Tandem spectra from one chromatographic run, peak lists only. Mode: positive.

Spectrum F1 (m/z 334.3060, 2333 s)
316.2297 (100); 317.2732 (40); 299.2170 (34);
280.2233 (25); 215.1327 (24); 109.0554 (24);
270.9377 (23); 259.1791 (22); 290.2053 (22);
247.2484 (19)

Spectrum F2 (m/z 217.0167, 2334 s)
157.0250 (100); 199.1057 (77); 173.0479 (65);
155.0311 (62); 176.0584 (28); 158.1018 (15);
111.0744 (9); 174.9525 (8); 171.2078 (5);
114.0885 (5)

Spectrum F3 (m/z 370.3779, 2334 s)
195.0355 (100); 352.3559 (15); 116.9675 (11);
300.3256 (9); 329.0063 (7); 268.9485 (6);
310.9954 (5); 353.0424 (5); 97.1005 (5)

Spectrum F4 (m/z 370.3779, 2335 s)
352.3386 (100); 338.2907 (90); 328.8905 (66);
300.2677 (32); 353.2467 (29); 194.9303 (19);
311.0129 (14); 314.3424 (13); 97.0284 (13);
295.0263 (11)

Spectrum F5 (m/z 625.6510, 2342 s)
313.3288 (100); 314.3320 (53); 312.3253 (51)

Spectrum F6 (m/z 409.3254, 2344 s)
391.4134 (100); 349.3611 (25); 350.9982 (17);
392.3733 (17); 335.4136 (14); 373.4117 (13);
390.4306 (12); 343.3954 (10); 324.0857 (7);
195.2266 (6)

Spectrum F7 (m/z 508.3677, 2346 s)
314.3409 (100); 237.0788 (62)

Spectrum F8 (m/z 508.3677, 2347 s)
314.3209 (100); 459.1156 (30); 491.4221 (8);
236.9911 (8); 490.4344 (8)

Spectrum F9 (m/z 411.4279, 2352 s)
379.3592 (100); 338.3257 (31); 381.4059 (22);
393.3591 (21); 216.9875 (17); 156.0438 (17);
380.3773 (11); 169.0409 (10); 351.3526 (10);
349.2758 (7)

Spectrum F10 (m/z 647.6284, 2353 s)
335.3246 (100); 334.3429 (60); 336.3300 (56);
629.7581 (26); 183.9776 (16); 589.3514 (9);
562.5359 (9); 630.6008 (7); 587.6785 (7);
591.5991 (5)

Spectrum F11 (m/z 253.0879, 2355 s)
235.1494 (100); 210.9764 (54); 193.0518 (32);
195.0657 (24); 196.1989 (16); 59.0206 (14);
217.1484 (12); 138.1370 (8); 207.1603 (7);
111.0861 (5)

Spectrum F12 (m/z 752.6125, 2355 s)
283.2620 (100); 171.1374 (93); 184.0729 (20);
227.2001 (9); 128.9541 (4)

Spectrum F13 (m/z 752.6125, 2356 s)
283.2478 (100); 441.3333 (72); 171.0646 (21);
735.5377 (15); 734.6149 (9); 392.3362 (8);
364.1238 (6); 611.6347 (5); 693.4241 (5);
227.2087 (5)

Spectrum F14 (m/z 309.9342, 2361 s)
292.2702 (100); 291.3306 (80); 278.2448 (76);
293.2895 (57); 240.1956 (55); 212.1815 (42);
254.2110 (32); 275.3160 (29); 170.0625 (22);
184.1042 (21)

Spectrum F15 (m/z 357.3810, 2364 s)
339.3857 (100); 297.2361 (9); 231.1176 (5);
272.0801 (5); 327.3725 (4)

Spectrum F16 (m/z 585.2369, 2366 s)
568.2346 (100); 211.0858 (35); 567.5655 (31);
340.0225 (21); 566.5075 (6); 445.3618 (5);
472.3882 (4)

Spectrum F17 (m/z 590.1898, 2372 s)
573.4600 (100); 572.5396 (55); 571.6787 (34);
545.5303 (19); 558.5848 (14); 529.5688 (12);
527.5587 (12); 554.5656 (10); 531.7670 (9);
547.2496 (8)

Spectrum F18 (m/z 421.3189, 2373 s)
403.3791 (100); 277.1518 (69); 276.1700 (62);
127.0479 (53); 128.0960 (43); 275.1099 (31);
404.4185 (27); 294.2432 (22); 295.2338 (22);
149.0145 (18)

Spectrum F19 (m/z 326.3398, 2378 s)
326.3358 (100); 308.2238 (19); 250.9330 (13);
309.1381 (10); 267.0922 (7); 266.0561 (5);
298.2904 (4); 85.0178 (3); 290.1785 (2);
175.0090 (2)

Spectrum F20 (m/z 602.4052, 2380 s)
584.4581 (100); 515.3279 (21); 585.4771 (8);
583.5583 (8); 517.0951 (5); 544.4402 (5);
552.4705 (5); 570.4337 (4)

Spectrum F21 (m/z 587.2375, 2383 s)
570.0234 (100); 211.1391 (18); 474.5262 (12);
342.0601 (11); 568.5283 (10); 447.4802 (6);
212.1482 (5)

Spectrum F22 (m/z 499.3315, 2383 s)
443.2694 (100); 387.2075 (17); 499.3323 (10)

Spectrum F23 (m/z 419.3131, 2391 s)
275.0321 (100); 127.0018 (61); 293.0934 (34);
85.0480 (20); 148.9151 (17); 71.0647 (7);
260.9742 (6); 289.1273 (6)

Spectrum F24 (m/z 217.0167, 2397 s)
157.0668 (100); 173.0881 (71); 155.0994 (65);
199.1313 (50); 176.0484 (21); 175.0620 (10);
114.1453 (10); 111.0758 (9); 115.0402 (8);
161.1214 (7)

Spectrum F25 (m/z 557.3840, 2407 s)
539.5204 (100); 540.5258 (55); 538.7972 (28);
497.3040 (22); 499.3086 (22); 548.7518 (18);
522.2175 (18); 472.0775 (18); 501.4864 (15);
473.0592 (13)

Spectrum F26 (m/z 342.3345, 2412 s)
325.3173 (100); 324.3556 (73); 307.2164 (17);
286.2550 (13); 310.2355 (12); 296.3543 (12);
312.3475 (9); 282.3500 (7); 300.2813 (4)

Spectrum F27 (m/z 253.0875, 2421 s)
235.1778 (100); 195.0907 (75); 210.9107 (69);
193.0579 (56); 59.0479 (32); 196.1476 (24);
236.1896 (14); 207.1953 (13); 217.1461 (12);
137.1292 (9)

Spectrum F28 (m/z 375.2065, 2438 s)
375.2073 (100); 319.1446 (75); 263.0825 (20)

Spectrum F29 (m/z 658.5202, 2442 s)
546.4979 (100); 475.4629 (54); 630.6676 (9);
547.5002 (4); 138.0330 (4); 476.5166 (4)

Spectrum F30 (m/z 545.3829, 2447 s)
527.4788 (100); 489.3651 (50); 487.4303 (24);
526.5377 (23); 528.3096 (16); 485.4903 (16);
513.4352 (14); 501.4579 (11); 443.3431 (9);
415.2191 (9)

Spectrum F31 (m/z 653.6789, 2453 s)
327.3552 (100); 326.3446 (53); 328.3472 (50);
635.5618 (4)

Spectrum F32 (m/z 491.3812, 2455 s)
473.4373 (100); 474.5085 (26); 431.3842 (22);
403.4623 (15); 435.4152 (12); 270.2991 (11);
432.3198 (10); 433.2536 (9); 449.8478 (8);
455.4469 (8)

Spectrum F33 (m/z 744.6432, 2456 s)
184.0726 (100); 120.9655 (25); 312.2599 (16);
313.2723 (16); 311.2564 (13); 314.2751 (11);
285.2416 (10); 286.2447 (10); 340.2913 (8);
339.2896 (8)

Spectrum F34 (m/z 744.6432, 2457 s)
431.1990 (100); 434.2471 (92); 432.2286 (90);
460.3648 (85); 433.2548 (80); 726.6608 (68);
183.9465 (66); 459.2534 (60); 405.2749 (50);
685.5563 (48)

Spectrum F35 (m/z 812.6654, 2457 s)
431.2696 (100); 326.3405 (97); 207.9976 (91);
375.2069 (56); 487.3318 (56); 184.0728 (49);
605.5485 (27); 627.5302 (25); 341.3029 (8);
120.9654 (7)

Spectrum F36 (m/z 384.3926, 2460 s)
310.3614 (100); 367.4197 (39); 311.3050 (24);
337.2024 (23); 175.1277 (15); 324.3567 (13);
297.3594 (11); 103.0857 (10); 298.7736 (10);
356.3959 (9)

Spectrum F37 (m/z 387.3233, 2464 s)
201.0767 (100); 173.0119 (11); 219.0700 (10);
369.3266 (6)

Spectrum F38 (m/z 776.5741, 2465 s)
183.9846 (100); 758.6458 (33); 591.6519 (21);
577.5689 (10); 614.5955 (5)

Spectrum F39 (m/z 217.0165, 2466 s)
156.9834 (100); 199.0578 (62); 173.0444 (55);
155.0252 (47); 175.2159 (20); 175.9643 (19);
111.1237 (8); 157.9973 (6); 114.0695 (6);
114.9962 (5)

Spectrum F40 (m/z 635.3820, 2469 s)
579.3190 (100); 457.2659 (36); 513.3080 (10);
523.2869 (5); 401.1617 (4)

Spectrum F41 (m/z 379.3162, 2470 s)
361.2975 (100); 349.3629 (25); 319.1093 (16);
370.8706 (14); 333.3861 (12); 343.3179 (11);
278.3127 (11); 137.0652 (11); 211.2185 (10);
109.1201 (9)

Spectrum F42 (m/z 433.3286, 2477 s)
293.1524 (100); 127.0154 (96); 275.0698 (92);
141.0343 (87); 289.0825 (64); 85.0663 (63);
307.1406 (50); 99.0325 (18); 148.9756 (16);
415.3745 (11)

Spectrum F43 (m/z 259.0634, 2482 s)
259.0645 (100); 156.9599 (15); 217.0171 (13);
114.9129 (12); 134.9579 (4); 225.1594 (4);
100.1251 (3)

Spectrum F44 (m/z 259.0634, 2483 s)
241.2199 (100); 217.1323 (65); 199.1316 (59);
242.1263 (32); 177.1091 (24); 216.0605 (22);
129.0097 (20); 185.0451 (18); 135.0905 (16);
202.2001 (15)

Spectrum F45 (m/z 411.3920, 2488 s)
379.4100 (100); 338.3781 (65); 381.4285 (40);
349.4150 (16); 217.0048 (9); 351.4233 (8);
306.3307 (7); 393.3064 (7); 380.4217 (7);
128.0172 (6)

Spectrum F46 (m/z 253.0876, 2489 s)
235.1446 (100); 194.9815 (72); 210.9442 (61);
193.0534 (35); 58.9642 (27); 196.1309 (23);
217.2495 (14); 137.9951 (11); 197.1142 (8);
236.1917 (8)

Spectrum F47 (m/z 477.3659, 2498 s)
459.4460 (100); 460.4803 (43); 419.4933 (14);
445.6982 (13); 421.3860 (10); 417.4294 (8);
435.4495 (8); 392.6841 (6); 446.5403 (6);
447.5243 (5)

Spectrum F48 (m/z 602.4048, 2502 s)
544.3535 (100); 488.2909 (63); 100.1115 (50);
572.3514 (7); 485.1475 (7); 491.6902 (7);
570.5535 (6); 140.8279 (6)

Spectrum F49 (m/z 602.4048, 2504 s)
544.4166 (100); 584.5683 (18); 585.5088 (8);
583.7026 (5); 503.2985 (4)

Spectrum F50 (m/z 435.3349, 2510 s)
417.3514 (100); 127.0066 (36); 277.1398 (34);
276.0446 (33); 141.1073 (33); 85.0844 (30);
142.1061 (29); 128.1379 (29); 291.1077 (23);
294.1804 (21)

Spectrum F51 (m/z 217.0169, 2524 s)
157.0195 (100); 198.9890 (64); 155.0788 (54);
173.0298 (52); 176.0513 (17); 189.1698 (14);
158.0670 (9); 129.0402 (8); 175.0958 (7)

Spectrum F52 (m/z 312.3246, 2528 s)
294.2525 (100); 295.1997 (61); 252.0665 (35);
238.2559 (27); 280.2152 (19); 270.2952 (18);
254.8010 (17); 237.1930 (15); 267.2534 (13);
150.1530 (12)

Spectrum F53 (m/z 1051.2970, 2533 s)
966.4942 (100); 1033.2985 (87); 958.6276 (76);
977.6456 (37); 1034.3290 (33); 991.3627 (32);
713.9307 (32); 1008.2898 (31); 989.5831 (30);
1021.5344 (29)

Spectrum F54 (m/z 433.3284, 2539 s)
289.0512 (100); 275.0367 (83); 141.0148 (82);
126.9968 (81); 85.0504 (49); 293.1058 (38);
307.1415 (36); 99.0282 (23); 148.8897 (10)

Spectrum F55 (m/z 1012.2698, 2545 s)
638.2300 (100); 636.2892 (73); 656.3129 (40);
637.2507 (29); 927.5395 (17); 866.6254 (17);
865.7015 (14); 994.4512 (12); 339.9873 (12);
654.3994 (12)

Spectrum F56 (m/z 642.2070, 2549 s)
593.1476 (100); 371.0892 (64); 355.0870 (55);
445.1849 (29); 624.6110 (23); 223.0971 (20);
607.1924 (16); 625.7040 (10); 623.6097 (7);
591.7435 (6)

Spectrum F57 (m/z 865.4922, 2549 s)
865.4930 (100); 509.2022 (15); 527.2133 (11);
463.2185 (8); 481.2286 (8); 176.9918 (2);
537.2557 (1); 124.9370 (1); 373.2110 (1);
583.2388 (1)

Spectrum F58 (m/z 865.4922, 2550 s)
509.2509 (100); 463.2521 (47); 510.2563 (20);
464.2433 (9); 847.5602 (5); 527.2802 (5)

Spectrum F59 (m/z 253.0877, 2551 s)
235.1665 (100); 195.0032 (94); 210.9878 (76);
193.0527 (37); 59.0241 (30); 217.2198 (17);
196.1614 (17); 138.1580 (16); 236.1327 (16);
151.1096 (11)

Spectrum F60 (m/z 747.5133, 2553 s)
184.0727 (100); 185.0765 (13); 463.2184 (6)

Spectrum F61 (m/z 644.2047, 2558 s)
595.1669 (100); 373.0735 (29); 371.0858 (25);
357.0916 (25); 447.1493 (23); 372.0987 (19);
609.1498 (18); 356.1517 (18); 355.0383 (18);
594.5103 (16)

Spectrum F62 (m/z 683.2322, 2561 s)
264.2677 (100); 265.2711 (85); 252.2678 (11);
282.2783 (11); 283.2816 (9); 253.2712 (9);
266.2734 (8); 341.0167 (7); 184.0729 (7);
505.5122 (4)

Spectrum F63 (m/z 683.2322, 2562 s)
503.5570 (100); 264.2389 (57); 265.2253 (52);
521.5981 (44); 429.0817 (35); 504.5752 (27);
667.5583 (25); 502.5706 (24); 666.6967 (10);
266.2911 (9)

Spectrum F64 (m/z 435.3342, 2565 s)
417.3720 (100); 291.1096 (69); 277.1199 (65);
127.0338 (63); 276.0965 (58); 290.1473 (56);
141.0239 (49); 142.0039 (45); 85.0263 (39);
128.0518 (37)

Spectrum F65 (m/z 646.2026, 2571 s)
597.2372 (100); 628.6603 (65); 373.0822 (31);
629.5155 (24); 596.3842 (22); 611.3563 (22);
375.1577 (20); 357.1183 (19); 449.1176 (18);
586.5239 (18)

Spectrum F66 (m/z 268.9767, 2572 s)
251.2116 (100); 187.0378 (38); 233.2638 (19);
123.0720 (9); 209.1780 (7); 252.2767 (7);
211.1612 (5); 227.1298 (5); 109.1408 (5);
163.1336 (4)

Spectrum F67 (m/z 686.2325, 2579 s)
668.5762 (100); 431.0491 (55); 626.3974 (54);
669.5866 (49); 600.9429 (39); 667.9073 (37);
341.1640 (32); 430.1650 (32); 627.4177 (31);
624.4569 (25)

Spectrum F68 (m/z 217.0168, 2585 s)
157.0354 (100); 173.0725 (71); 155.0430 (70);
199.0011 (67); 115.1035 (19); 175.9670 (16);
174.9656 (13); 161.1175 (7); 199.8638 (7);
147.1731 (6)

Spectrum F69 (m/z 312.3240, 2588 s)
294.2882 (100); 295.3248 (34); 238.1453 (28);
280.2653 (20); 253.0948 (18); 153.9048 (17);
135.0741 (16); 252.1189 (16); 254.2395 (15);
276.3288 (14)

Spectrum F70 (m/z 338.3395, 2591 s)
321.3628 (100); 97.1145 (28); 100.1316 (15);
114.1061 (14); 254.2525 (13); 265.3115 (13);
264.3239 (13); 240.2417 (12); 123.1200 (11);
111.1436 (11)

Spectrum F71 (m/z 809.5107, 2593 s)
184.0728 (100); 185.0762 (14)

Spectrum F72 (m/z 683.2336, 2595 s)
665.5729 (100); 666.4882 (56); 365.2927 (53);
664.6612 (48); 364.3696 (40); 624.6902 (33);
625.6169 (33); 429.1274 (32); 503.5852 (31);
651.2361 (29)

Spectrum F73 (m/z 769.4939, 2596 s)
431.2515 (100); 459.3018 (96); 751.6328 (18);
457.3616 (17); 433.2688 (12); 311.3716 (7);
710.6367 (6); 339.4016 (5)

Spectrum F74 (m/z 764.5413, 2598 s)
623.4977 (100); 746.5673 (76); 375.2221 (42);
401.2948 (29); 541.4559 (24); 472.3299 (15);
390.4143 (13); 543.5920 (11); 666.6030 (11);
664.3663 (11)

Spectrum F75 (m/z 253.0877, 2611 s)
235.1812 (100); 211.0045 (85); 194.9764 (81);
193.0168 (50); 196.1226 (38); 59.0732 (32);
236.2368 (14); 138.1594 (13); 225.2677 (12);
217.2632 (11)

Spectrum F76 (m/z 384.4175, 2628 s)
212.2012 (100); 366.4334 (83); 367.3709 (14);
337.1296 (10); 102.9669 (9); 213.1824 (8);
216.1633 (7); 175.1394 (5); 324.2820 (5);
328.3084 (4)

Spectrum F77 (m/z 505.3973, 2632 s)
487.4315 (100); 407.2628 (30); 488.3745 (23);
497.2072 (21); 445.3482 (15); 446.7930 (9);
459.5029 (8); 469.4624 (8); 496.3240 (7);
475.5417 (6)

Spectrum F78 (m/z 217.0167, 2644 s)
157.0126 (100); 155.1486 (55); 173.0188 (45);
199.1431 (44); 175.0728 (10); 198.1907 (9);
157.9459 (9); 175.9761 (8); 115.0521 (6);
188.2171 (5)

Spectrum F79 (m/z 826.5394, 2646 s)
184.0727 (100); 222.0129 (26); 605.5478 (10);
627.5255 (9); 167.9791 (5); 124.0372 (4);
238.1134 (4)

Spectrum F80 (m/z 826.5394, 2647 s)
808.7101 (100); 627.5861 (56); 792.6314 (53);
725.4846 (12); 184.0704 (11); 790.7703 (10);
767.5794 (9); 222.0139 (7); 641.6247 (6)

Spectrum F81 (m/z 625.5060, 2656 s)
91.0538 (100); 95.0848 (88); 119.0853 (67);
93.0694 (58); 109.1011 (58); 96.0886 (57);
131.0848 (56); 105.0693 (56); 239.2366 (55);
117.0695 (46)

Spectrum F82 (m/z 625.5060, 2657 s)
607.5393 (100); 339.3759 (42); 608.5014 (37);
567.5172 (34); 314.3305 (23); 313.2339 (23);
358.3553 (21); 569.4421 (20); 297.3211 (17);
568.4470 (17)

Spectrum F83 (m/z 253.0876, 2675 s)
235.2622 (100); 194.9724 (83); 210.9619 (66);
193.1085 (43); 59.0079 (42); 196.2098 (31);
217.1448 (20); 197.1693 (12); 137.1267 (11);
179.0984 (9)

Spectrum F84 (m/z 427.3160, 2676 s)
269.1627 (100); 409.3502 (95); 128.9928 (28);
287.1799 (24); 371.2599 (21); 366.4085 (20);
315.2722 (16); 410.2472 (16); 367.3774 (14);
369.3396 (12)

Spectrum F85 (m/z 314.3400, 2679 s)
314.3386 (100); 296.2952 (80); 297.3262 (10)

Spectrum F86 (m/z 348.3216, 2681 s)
330.4108 (100); 340.0834 (57); 331.3522 (55);
260.2677 (50); 313.3678 (40); 220.0970 (37);
164.1293 (32); 263.1342 (31); 250.2545 (30);
305.3021 (25)

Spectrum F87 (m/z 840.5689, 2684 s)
822.6879 (100); 697.6347 (57); 655.7256 (43);
485.2889 (31); 804.6000 (30); 806.6386 (24);
755.5232 (20); 782.5902 (20); 766.5668 (12);
463.2907 (11)

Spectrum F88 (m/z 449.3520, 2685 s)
309.1729 (100); 308.1735 (88); 431.3667 (71);
141.0152 (63); 142.0584 (47); 84.9993 (45);
291.1069 (41); 290.1410 (40); 307.0926 (25);
86.0803 (19)

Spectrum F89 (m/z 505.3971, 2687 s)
487.4278 (100); 497.0179 (29); 488.4741 (19);
447.4626 (14); 445.4977 (10); 123.0012 (7);
417.3536 (7); 379.4216 (7); 473.4538 (7);
477.4397 (6)

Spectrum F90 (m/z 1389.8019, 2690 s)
1243.9563 (100); 1372.3385 (97); 1073.4967 (90);
1327.5753 (81); 922.6006 (77); 1303.5776 (77);
782.8739 (75); 1347.7531 (75); 621.1683 (66);
836.8436 (57)

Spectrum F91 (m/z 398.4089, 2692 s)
380.3796 (100); 299.1348 (52); 381.3619 (37);
196.1511 (31); 368.4048 (27); 366.3654 (23);
352.3530 (17); 338.2767 (13); 199.0704 (9);
185.1625 (9)

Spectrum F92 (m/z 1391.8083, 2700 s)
1374.1602 (100); 1079.6451 (55); 1301.7633 (54);
953.7275 (54); 903.6747 (51); 775.5511 (42);
1292.2185 (36); 573.0939 (36); 1127.1780 (34);
515.4993 (34)

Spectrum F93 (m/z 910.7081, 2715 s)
910.7021 (100); 650.7761 (61); 893.7830 (51);
650.0957 (42); 892.8452 (39); 711.7299 (37);
700.5135 (35); 651.5702 (26); 823.5759 (24);
851.6317 (24)

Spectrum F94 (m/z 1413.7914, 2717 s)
1266.7889 (100); 1267.7632 (65); 901.7700 (22);
696.3214 (22); 1268.7417 (20)

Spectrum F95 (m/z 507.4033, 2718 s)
489.4510 (100); 449.7730 (17); 490.4964 (17);
447.3871 (12); 471.4718 (9); 475.5415 (8);
477.4760 (7); 253.2604 (7); 461.4337 (6);
474.6508 (6)

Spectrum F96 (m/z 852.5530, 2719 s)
834.6345 (100); 183.9758 (80); 765.6542 (64);
653.6761 (40); 406.4385 (26); 793.7020 (22);
818.8218 (17); 766.7116 (17); 835.7689 (11);
667.6425 (10)

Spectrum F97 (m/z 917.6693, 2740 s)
470.3302 (100); 469.3279 (56); 471.3330 (48);
551.8942 (7); 549.3539 (5); 812.0198 (5);
373.0330 (5); 327.1487 (5); 642.6812 (5);
543.1160 (5)

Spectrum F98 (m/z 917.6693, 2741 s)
470.3679 (100); 469.3711 (57); 471.3611 (56)

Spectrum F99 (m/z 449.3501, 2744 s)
149.0230 (100); 150.0263 (52); 151.0286 (26);
355.1032 (15); 95.0858 (14); 420.2572 (13);
104.9592 (13); 429.9612 (13); 102.0166 (13);
154.1576 (12)

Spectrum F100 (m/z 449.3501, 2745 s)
141.0626 (100); 290.2021 (88); 142.0564 (79);
291.1499 (72); 309.1911 (65); 308.1859 (53);
85.0247 (50); 289.2177 (42); 99.0319 (33);
431.4172 (31)

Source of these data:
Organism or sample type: Homo sapiens
Instrument: LTQ Orbitrap Velos
Preparation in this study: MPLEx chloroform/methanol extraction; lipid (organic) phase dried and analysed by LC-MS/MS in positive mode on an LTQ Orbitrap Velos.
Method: lipidomics, positive mode
Time: 0 hours
Treatment: MERS-CoV delta35 mutant infection
Material: Calu-3 2B4 cells
Project: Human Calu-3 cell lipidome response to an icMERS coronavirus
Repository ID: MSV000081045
